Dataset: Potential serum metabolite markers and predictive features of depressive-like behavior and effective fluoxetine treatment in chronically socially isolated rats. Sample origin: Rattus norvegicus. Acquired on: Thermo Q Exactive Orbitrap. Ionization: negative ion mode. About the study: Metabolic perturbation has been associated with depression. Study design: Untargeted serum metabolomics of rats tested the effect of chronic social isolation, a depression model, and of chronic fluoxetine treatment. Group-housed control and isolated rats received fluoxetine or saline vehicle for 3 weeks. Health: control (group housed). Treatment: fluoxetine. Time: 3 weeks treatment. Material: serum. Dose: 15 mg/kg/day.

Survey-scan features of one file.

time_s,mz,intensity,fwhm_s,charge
485,99.0461,1.6e4,40,-
485,211.0365,1.4e4,20,-
485,82.9464,1.4e4,37,-
485,68.9957,1.3e4,20,-
488,265.0927,4.4e5,20,1
488,171.1148,4.0e5,10,-
488,215.0334,3.5e5,17,-
488,304.0132,3.0e5,13,1
488,160.0414,2.2e5,13,-
488,242.0521,2.0e5,13,-
488,217.0302,1.2e5,17,-
488,165.0790,1.1e5,10,-
488,167.0028,6.2e4,17,-
488,157.0136,4.3e4,99,-
488,115.0220,2.0e4,27,-
488,469.7810,1.5e4,27,-
488,128.9608,1.5e4,20,-
492,878.5928,2.3e5,10,-
492,145.0153,1.7e5,20,-
492,89.0478,9.4e4,33,-
492,810.5660,7.3e4,10,-
492,146.9397,7.0e4,40,-
492,89.0161,6.9e4,37,-
492,635.2835,3.7e4,14,-
492,192.9295,3.1e4,63,-
492,189.9323,2.4e4,33,-
492,235.9262,2.1e4,37,-
492,102.9499,1.9e4,40,-
492,194.9248,1.3e4,27,-
495,850.5612,6.0e5,14,-
495,195.0516,9.0e4,14,-
495,234.0811,4.4e4,20,-
498,147.0310,3.7e5,40,-
498,870.5865,1.6e5,13,1
498,812.5809,7.8e4,13,-
498,171.9478,6.6e4,10,-
498,868.5710,5.0e4,17,-
498,866.5547,4.8e4,13,-
498,125.9301,1.7e4,20,-
502,816.5764,2.2e5,20,1
502,800.5453,1.4e5,13,1
502,742.5370,7.5e4,13,-
502,433.1136,4.0e4,13,-
502,572.2991,3.4e4,30,-
502,146.0292,2.1e4,43,-
502,98.9078,1.8e4,13,-
502,188.9340,1.7e4,23,-
502,199.0731,1.6e4,13,-
505,842.5558,2.6e5,20,1
505,522.2836,2.3e5,20,1
505,788.5456,2.3e5,13,1
505,776.5453,2.2e5,13,-
505,184.0752,1.9e5,16,-
505,774.5293,1.4e5,10,-
505,89.2882,1.1e5,13,-
505,792.5333,8.2e4,13,1
505,186.0724,6.7e4,13,-
505,310.0965,6.6e4,20,-
505,324.0736,5.1e4,23,-
505,145.0882,1.6e4,40,-
505,570.2825,1.6e4,23,-
505,77.0157,1.4e4,17,-
508,238.0394,4.9e5,13,-
508,520.2676,3.9e5,13,1
508,233.0781,3.5e5,10,-
508,846.5867,3.4e5,13,1
508,238.1299,3.1e5,16,-
508,143.0473,2.6e5,13,-
508,844.5708,1.9e5,13,1
508,524.2992,7.9e4,26,1
508,816.5366,6.7e4,20,-
508,762.5654,5.1e4,13,-
508,89.0358,3.4e4,40,-
508,171.1037,1.0e4,20,-
512,313.0563,4.7e5,16,-
512,248.1140,4.2e5,13,-
512,144.1041,3.1e5,10,-
512,188.0936,2.7e5,13,-
512,858.5509,2.4e5,16,1
512,299.0981,1.4e5,16,-
512,225.5495,1.4e5,13,-
512,886.5815,9.5e4,13,1
512,267.0721,9.4e4,23,-
512,145.0517,6.9e4,96,-
512,884.5655,5.3e4,13,-
512,232.1192,3.0e4,23,-
512,294.1790,2.5e4,10,-
515,329.0924,6.3e5,10,-
515,285.0825,5.6e5,13,1
515,143.0361,5.0e5,13,1
515,132.8691,3.9e5,13,-
515,131.0362,2.4e5,13,-
515,209.0672,2.4e5,20,-
515,116.9085,2.4e5,39,-
515,117.0206,2.2e5,36,-
515,134.8664,2.1e5,13,-
515,239.0775,1.9e5,13,-
515,157.0991,1.7e5,10,-
515,245.0433,1.7e5,10,-
515,335.0729,1.6e5,10,-
